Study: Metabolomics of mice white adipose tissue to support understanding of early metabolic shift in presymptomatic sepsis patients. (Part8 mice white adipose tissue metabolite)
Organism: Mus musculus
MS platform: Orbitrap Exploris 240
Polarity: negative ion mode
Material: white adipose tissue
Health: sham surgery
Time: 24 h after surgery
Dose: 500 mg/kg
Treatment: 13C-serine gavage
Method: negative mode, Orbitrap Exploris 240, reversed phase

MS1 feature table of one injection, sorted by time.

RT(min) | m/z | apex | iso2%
7.91 | 436.132 | 4.2e4 | -
7.91 | 265.148 | 4.1e4 | -
7.91 | 237.873 | 3.8e4 | -
7.91 | 180.919 | 2.9e4 | -
7.91 | 336.846 | 2.8e4 | -
7.91 | 290.890 | 2.8e4 | -
7.92 | 271.929 | 8.7e4 | -
7.92 | 452.923 | 5.0e4 | -
7.92 | 598.854 | 4.8e4 | -
7.92 | 257.919 | 4.6e4 | -
7.92 | 669.749 | 4.3e4 | -
7.92 | 338.873 | 3.6e4 | -
7.92 | 299.824 | 2.6e4 | -
7.93 | 304.908 | 1.2e5 | -
7.93 | 396.891 | 8.2e4 | -
7.93 | 102.934 | 7.9e4 | -
7.93 | 160.893 | 4.5e4 | -
7.93 | 341.179 | 4.1e4 | -
7.93 | 302.874 | 3.8e4 | -
7.93 | 330.827 | 3.1e4 | -
7.93 | 357.922 | 2.9e4 | -
7.93 | 222.841 | 2.7e4 | -
7.94 | 533.774 | 1.0e5 | -
7.94 | 134.895 | 9.7e4 | -
7.94 | 212.911 | 9.3e4 | -
7.94 | 556.817 | 6.3e4 | -
7.94 | 131.944 | 4.5e4 | -
7.94 | 83.931 | 4.4e4 | -
7.94 | 175.962 | 4.0e4 | -
7.94 | 517.779 | 3.7e4 | -
7.94 | 171.947 | 3.4e4 | -
7.96 | 337.861 | 1.3e5 | -
7.96 | 601.762 | 8.9e4 | -
7.96 | 474.781 | 5.6e4 | -
7.96 | 227.901 | 3.9e4 | -
7.96 | 860.678 | 3.7e4 | -
7.96 | 380.922 | 3.5e4 | -
7.96 | 673.743 | 3.5e4 | -
7.96 | 626.705 | 3.2e4 | -
7.96 | 179.903 | 3.2e4 | -
7.96 | 328.891 | 3.0e4 | -
7.96 | 105.017 | 2.8e4 | -
7.97 | 418.041 | 1.1e5 | -
7.97 | 223.901 | 1.1e5 | -
7.97 | 484.834 | 5.3e4 | -
7.97 | 324.881 | 5.1e4 | -
7.97 | 624.707 | 4.8e4 | -
7.97 | 309.857 | 4.6e4 | -
7.97 | 420.038 | 4.4e4 | -
7.97 | 147.942 | 3.2e4 | -
7.97 | 202.929 | 3.2e4 | -
7.97 | 790.695 | 2.9e4 | -
7.97 | 320.834 | 2.9e4 | -
7.97 | 117.000 | 2.9e4 | -
7.98 | 188.933 | 1.2e5 | -
7.98 | 239.067 | 1.1e5 | -
7.98 | 484.790 | 9.1e4 | -
7.98 | 223.134 | 7.8e4 | -
7.98 | 180.067 | 6.4e4 | -
7.98 | 211.134 | 5.9e4 | -
7.98 | 165.933 | 5.1e4 | -
7.98 | 203.074 | 3.6e4 | -
7.98 | 102.957 | 3.2e4 | -
7.99 | 686.752 | 1.0e5 | -
7.99 | 511.793 | 7.5e4 | -
7.99 | 754.740 | 6.8e4 | -
7.99 | 793.691 | 3.7e4 | -
7.99 | 348.839 | 3.3e4 | -
8.00 | 554.720 | 8.6e4 | -
8.00 | 435.206 | 8.6e4 | -
8.00 | 471.838 | 7.0e4 | -
8.00 | 530.867 | 5.2e4 | -
8.00 | 197.939 | 2.8e4 | -
8.00 | 488.808 | 2.7e4 | -
8.01 | 542.822 | 9.0e4 | -
8.01 | 358.841 | 4.8e4 | -
8.01 | 616.768 | 4.4e4 | -
8.01 | 385.163 | 3.8e4 | -
8.01 | 305.870 | 3.2e4 | -
8.01 | 256.867 | 3.1e4 | -
8.02 | 195.139 | 7.5e4 | -
8.02 | 416.077 | 4.8e4 | -
8.02 | 426.829 | 4.6e4 | -
8.02 | 309.172 | 3.3e4 | -
8.02 | 474.193 | 3.3e4 | -
8.02 | 187.889 | 3.0e4 | -
8.02 | 189.940 | 2.9e4 | -
8.02 | 314.848 | 2.9e4 | -
8.03 | 102.934 | 8.3e4 | -
8.03 | 657.749 | 5.1e4 | -
8.03 | 473.996 | 4.7e4 | -
8.03 | 437.222 | 4.7e4 | -
8.03 | 119.033 | 4.1e4 | -
8.03 | 89.941 | 3.3e4 | -
8.03 | 557.812 | 3.3e4 | -
8.03 | 320.834 | 3.0e4 | -
8.04 | 340.854 | 1.2e5 | -
8.04 | 492.195 | 5.7e4 | -
8.04 | 766.695 | 3.3e4 | -
8.04 | 495.791 | 3.2e4 | -
8.05 | 429.988 | 1.0e5 | -
8.05 | 419.959 | 8.4e4 | -
8.05 | 688.752 | 8.0e4 | -
8.05 | 473.836 | 8.0e4 | -
8.05 | 676.797 | 7.9e4 | -
8.05 | 194.082 | 7.0e4 | -
8.05 | 687.755 | 3.5e4 | -
8.05 | 263.866 | 3.4e4 | -
8.05 | 176.949 | 3.2e4 | -
8.05 | 576.862 | 2.9e4 | -
8.05 | 215.862 | 2.8e4 | -
8.05 | 493.819 | 2.8e4 | -
8.06 | 330.899 | 4.8e4 | -
8.06 | 530.792 | 4.7e4 | -
8.06 | 198.932 | 4.3e4 | -
8.06 | 602.765 | 2.8e4 | -
8.08 | 371.901 | 9.4e4 | -
8.08 | 292.869 | 6.7e4 | -
8.08 | 271.893 | 6.7e4 | -
8.08 | 747.692 | 5.6e4 | -
8.08 | 502.224 | 3.4e4 | -
8.08 | 75.009 | 2.6e4 | -
8.09 | 205.883 | 5.0e4 | -
8.09 | 117.000 | 3.1e4 | -
8.09 | 834.683 | 3.1e4 | -
8.09 | 477.778 | 3.1e4 | -
8.09 | 357.922 | 3.0e4 | -
8.10 | 601.324 | 9.0e4 | -
8.10 | 487.994 | 4.6e4 | -
8.10 | 147.939 | 3.9e4 | -
8.10 | 384.874 | 3.5e4 | -
8.10 | 171.947 | 3.4e4 | -
8.10 | 679.705 | 3.3e4 | -
8.10 | 146.884 | 2.9e4 | -
8.11 | 382.012 | 1.2e5 | -
8.11 | 369.986 | 1.0e5 | -
8.11 | 228.908 | 7.1e4 | -
8.11 | 525.808 | 6.6e4 | -
8.11 | 161.894 | 4.8e4 | -
8.11 | 407.879 | 3.7e4 | -
8.11 | 511.818 | 3.6e4 | -
8.11 | 390.872 | 3.4e4 | -
8.11 | 184.890 | 3.3e4 | -
8.11 | 248.922 | 3.2e4 | -
8.11 | 464.879 | 3.1e4 | -
8.11 | 136.906 | 2.6e4 | -
8.12 | 227.165 | 1.3e5 | -
8.12 | 462.888 | 9.6e4 | -
8.12 | 394.085 | 8.2e4 | -
8.12 | 346.054 | 6.1e4 | -
8.12 | 336.026 | 4.6e4 | -
8.12 | 346.863 | 4.1e4 | -
8.12 | 180.919 | 3.6e4 | -
8.12 | 130.984 | 3.3e4 | -
8.12 | 474.192 | 3.3e4 | -
8.12 | 344.864 | 2.9e4 | -
8.12 | 146.943 | 2.7e4 | -
8.13 | 190.888 | 5.3e4 | -
8.13 | 260.917 | 4.9e4 | -
8.13 | 149.004 | 3.8e4 | -
8.13 | 171.886 | 3.6e4 | -
8.13 | 417.849 | 3.5e4 | -
8.13 | 498.785 | 3.5e4 | -
8.13 | 141.868 | 3.2e4 | -
8.13 | 156.895 | 3.1e4 | -
8.14 | 457.312 | 1.2e5 | -
8.14 | 534.781 | 7.4e4 | -
8.14 | 593.796 | 6.0e4 | -
8.14 | 546.199 | 5.5e4 | -
8.14 | 465.787 | 5.1e4 | -
8.14 | 624.754 | 5.0e4 | -
8.14 | 496.790 | 4.5e4 | -
8.14 | 305.861 | 4.1e4 | -
8.14 | 403.849 | 3.6e4 | -
8.14 | 221.842 | 3.6e4 | -
8.14 | 256.921 | 3.2e4 | -
8.15 | 325.907 | 4.1e4 | -
8.15 | 687.756 | 3.7e4 | -
8.15 | 778.711 | 3.3e4 | -
8.15 | 241.145 | 3.2e4 | -
8.15 | 573.788 | 3.2e4 | -
8.15 | 221.940 | 2.9e4 | -
8.15 | 816.709 | 2.7e4 | -
8.16 | 245.887 | 8.3e4 | -
8.16 | 541.824 | 4.9e4 | -
8.16 | 178.904 | 4.4e4 | -
8.16 | 174.926 | 4.0e4 | -
8.16 | 134.988 | 2.7e4 | -
8.17 | 102.934 | 7.9e4 | -
8.17 | 488.829 | 7.4e4 | -
8.17 | 162.893 | 6.5e4 | -
8.17 | 284.878 | 6.1e4 | -
8.17 | 184.856 | 6.0e4 | -
8.17 | 147.947 | 5.5e4 | -
8.17 | 860.677 | 4.0e4 | -
8.17 | 251.938 | 3.4e4 | -
8.17 | 228.897 | 3.2e4 | -
8.17 | 328.891 | 3.1e4 | -
8.17 | 218.952 | 2.9e4 | -
8.17 | 790.695 | 2.9e4 | -
8.17 | 494.816 | 2.6e4 | -
8.19 | 193.857 | 6.4e4 | -
8.19 | 152.978 | 3.6e4 | -
8.19 | 539.825 | 3.3e4 | -
8.19 | 576.862 | 2.8e4 | -
8.19 | 347.841 | 2.6e4 | -
8.20 | 220.896 | 1.0e5 | -
8.20 | 195.874 | 9.6e4 | -
8.20 | 619.767 | 5.4e4 | -
8.20 | 209.919 | 3.5e4 | -
8.20 | 233.890 | 3.1e4 | -
8.20 | 174.865 | 2.8e4 | -
8.20 | 157.863 | 2.6e4 | -
8.21 | 670.780 | 7.2e4 | -
8.21 | 339.807 | 5.8e4 | -
8.21 | 452.923 | 3.3e4 | -
8.21 | 173.876 | 3.0e4 | -
8.22 | 275.906 | 8.3e4 | -
8.22 | 592.837 | 6.4e4 | -
8.22 | 242.082 | 5.9e4 | -
8.22 | 88.933 | 4.5e4 | -
8.23 | 223.901 | 1.3e5 | -
8.23 | 199.887 | 4.7e4 | -
8.23 | 488.808 | 3.4e4 | -
8.23 | 227.887 | 2.7e4 | -
8.23 | 388.890 | 2.7e4 | -
8.24 | 219.951 | 1.1e5 | -
8.24 | 466.816 | 8.5e4 | -
8.24 | 610.810 | 5.6e4 | -
8.24 | 437.222 | 3.9e4 | -
8.24 | 616.768 | 3.7e4 | -
8.24 | 384.874 | 3.1e4 | -
8.24 | 339.858 | 2.8e4 | -
8.24 | 89.941 | 2.7e4 | -
8.25 | 295.137 | 5.2e4 | -
8.25 | 141.868 | 2.8e4 | -
8.25 | 464.164 | 2.8e4 | -
8.26 | 310.857 | 7.1e4 | -
8.26 | 102.933 | 7.0e4 | -
8.26 | 538.801 | 3.3e4 | -
8.26 | 218.868 | 3.2e4 | -
8.26 | 483.792 | 3.1e4 | -
8.27 | 186.904 | 1.3e5 | -
8.27 | 130.937 | 1.0e5 | -
8.27 | 529.802 | 9.3e4 | -
8.27 | 209.923 | 7.8e4 | -
8.27 | 183.856 | 6.7e4 | -
8.27 | 294.954 | 5.3e4 | -
8.27 | 756.740 | 4.1e4 | -
8.27 | 223.951 | 3.9e4 | -
8.28 | 521.774 | 1.2e5 | -
8.28 | 161.850 | 1.1e5 | -
8.28 | 622.707 | 7.4e4 | -
8.28 | 194.924 | 6.3e4 | -
8.28 | 525.988 | 6.0e4 | -
8.28 | 375.843 | 6.0e4 | -
8.28 | 446.161 | 5.7e4 | -
8.28 | 103.920 | 5.6e4 | -
8.28 | 515.823 | 3.2e4 | -
8.28 | 480.793 | 2.9e4 | -
8.28 | 75.009 | 2.8e4 | -
8.30 | 207.976 | 6.3e4 | -
8.30 | 690.750 | 4.9e4 | -
8.30 | 477.779 | 3.2e4 | -
8.30 | 148.939 | 2.6e4 | -
8.31 | 453.787 | 6.6e4 | -
8.31 | 191.932 | 6.3e4 | -
8.31 | 486.786 | 5.3e4 | -
8.31 | 748.724 | 5.0e4 | -
8.31 | 538.826 | 4.0e4 | -
8.31 | 166.994 | 3.4e4 | -
8.31 | 248.922 | 3.1e4 | -
8.31 | 305.910 | 2.7e4 | -
8.32 | 524.849 | 1.2e5 | -
8.32 | 236.929 | 1.2e5 | -
8.32 | 175.962 | 6.0e4 | -
8.32 | 212.921 | 5.7e4 | -
8.32 | 204.897 | 4.9e4 | -
8.32 | 134.988 | 3.4e4 | -
8.32 | 130.984 | 3.3e4 | -
8.32 | 214.926 | 3.3e4 | -
8.32 | 124.891 | 3.2e4 | -
8.32 | 472.812 | 3.1e4 | -
8.32 | 176.949 | 2.6e4 | -
8.33 | 93.909 | 4.9e4 | -
8.33 | 426.829 | 4.8e4 | -
8.33 | 288.937 | 3.3e4 | -
8.33 | 147.942 | 2.9e4 | -
8.33 | 480.774 | 2.9e4 | -
8.34 | 226.900 | 8.5e4 | -
8.34 | 302.912 | 5.2e4 | -
8.34 | 266.896 | 4.2e4 | -
8.34 | 218.952 | 3.2e4 | -
8.35 | 185.845 | 1.2e5 | -
8.35 | 293.885 | 1.0e5 | -
8.35 | 163.978 | 5.4e4 | -
8.35 | 452.923 | 4.6e4 | -
8.35 | 121.923 | 3.8e4 | -
8.35 | 256.921 | 3.4e4 | -
8.36 | 589.762 | 6.7e4 | -
8.36 | 136.902 | 6.4e4 | -
8.36 | 210.867 | 5.7e4 | -
8.36 | 508.874 | 4.5e4 | -
8.36 | 117.000 | 4.4e4 | -
8.36 | 673.743 | 3.9e4 | -
8.36 | 608.735 | 3.2e4 | -
8.36 | 321.872 | 3.2e4 | -
8.36 | 182.902 | 3.0e4 | -
8.36 | 341.804 | 2.7e4 | -
8.37 | 102.934 | 8.2e4 | -
8.37 | 328.904 | 8.1e4 | -
8.37 | 604.793 | 5.7e4 | -
8.37 | 349.903 | 5.1e4 | -
8.37 | 507.876 | 4.3e4 | -
8.37 | 338.873 | 3.8e4 | -
8.37 | 167.923 | 2.6e4 | -
8.38 | 602.793 | 1.0e5 | -
8.38 | 219.951 | 7.2e4 | -
8.38 | 141.913 | 5.2e4 | -
8.38 | 190.923 | 3.4e4 | -
8.38 | 94.917 | 3.0e4 | -
8.38 | 260.902 | 2.9e4 | -
8.38 | 394.818 | 2.7e4 | -
8.38 | 100.953 | 2.6e4 | -
8.39 | 289.895 | 4.6e4 | -
8.39 | 312.172 | 3.0e4 | -
8.39 | 451.808 | 3.0e4 | -
8.39 | 146.884 | 2.7e4 | -
8.39 | 319.890 | 2.7e4 | -
8.40 | 477.778 | 3.6e4 | -
8.40 | 184.890 | 3.2e4 | -
8.40 | 203.074 | 3.2e4 | -
8.40 | 525.772 | 3.0e4 | -
8.40 | 426.103 | 2.8e4 | -
8.42 | 586.818 | 5.6e4 | -
8.42 | 224.909 | 5.1e4 | -
8.42 | 672.780 | 4.5e4 | -
8.42 | 790.697 | 4.3e4 | -
8.42 | 390.873 | 3.8e4 | -
8.42 | 532.789 | 3.1e4 | -
8.42 | 475.780 | 2.7e4 | -
8.43 | 478.777 | 6.3e4 | -
8.43 | 276.874 | 5.4e4 | -
8.43 | 241.914 | 4.8e4 | -
8.43 | 237.873 | 4.5e4 | -
8.43 | 216.870 | 4.2e4 | -
8.43 | 402.867 | 4.0e4 | -
8.43 | 654.805 | 3.8e4 | -
8.43 | 187.873 | 3.4e4 | -
8.44 | 209.919 | 5.0e4 | -
8.44 | 679.705 | 3.9e4 | -
8.44 | 288.937 | 3.5e4 | -
8.44 | 134.914 | 3.1e4 | -
8.44 | 591.762 | 2.8e4 | -
8.45 | 189.858 | 7.1e4 | -
8.45 | 102.934 | 6.2e4 | -
8.45 | 206.855 | 4.9e4 | -
8.45 | 598.854 | 4.3e4 | -
8.45 | 347.841 | 3.6e4 | -
8.45 | 333.864 | 3.4e4 | -
8.46 | 378.918 | 9.8e4 | -
8.46 | 514.894 | 4.8e4 | -
8.46 | 214.880 | 3.4e4 | -
8.46 | 744.784 | 3.2e4 | -
8.46 | 240.855 | 2.8e4 | -
8.47 | 310.931 | 9.1e4 | -
8.47 | 406.847 | 7.1e4 | -
8.47 | 210.884 | 6.7e4 | -
8.47 | 222.901 | 5.3e4 | -
8.47 | 497.850 | 4.7e4 | -
8.47 | 256.867 | 3.8e4 | -
8.47 | 114.949 | 3.3e4 | -
8.47 | 519.779 | 3.2e4 | -
8.47 | 678.797 | 3.2e4 | -
8.47 | 181.907 | 3.1e4 | -
8.48 | 410.812 | 4.6e4 | -
8.48 | 314.848 | 3.6e4 | -
8.48 | 552.776 | 2.6e4 | -
8.49 | 222.950 | 8.2e4 | -
8.49 | 505.801 | 4.6e4 | -
8.49 | 270.971 | 4.6e4 | -
8.49 | 188.888 | 4.0e4 | -
8.49 | 372.899 | 3.4e4 | -
8.49 | 318.891 | 2.8e4 | -
8.49 | 176.949 | 2.7e4 | -
8.50 | 387.286 | 7.5e4 | -
8.50 | 173.909 | 6.4e4 | -
8.50 | 237.931 | 4.4e4 | -
8.50 | 156.895 | 3.8e4 | -
8.50 | 392.894 | 3.3e4 | -
8.50 | 179.903 | 3.3e4 | -
8.50 | 414.851 | 3.1e4 | -
8.50 | 299.824 | 3.1e4 | -
8.51 | 233.861 | 8.7e4 | -
8.51 | 200.859 | 8.5e4 | -
8.51 | 180.906 | 8.0e4 | -
8.51 | 174.908 | 7.9e4 | -
8.51 | 219.951 | 7.1e4 | -
8.51 | 235.858 | 6.3e4 | -
8.51 | 269.877 | 6.0e4 | -
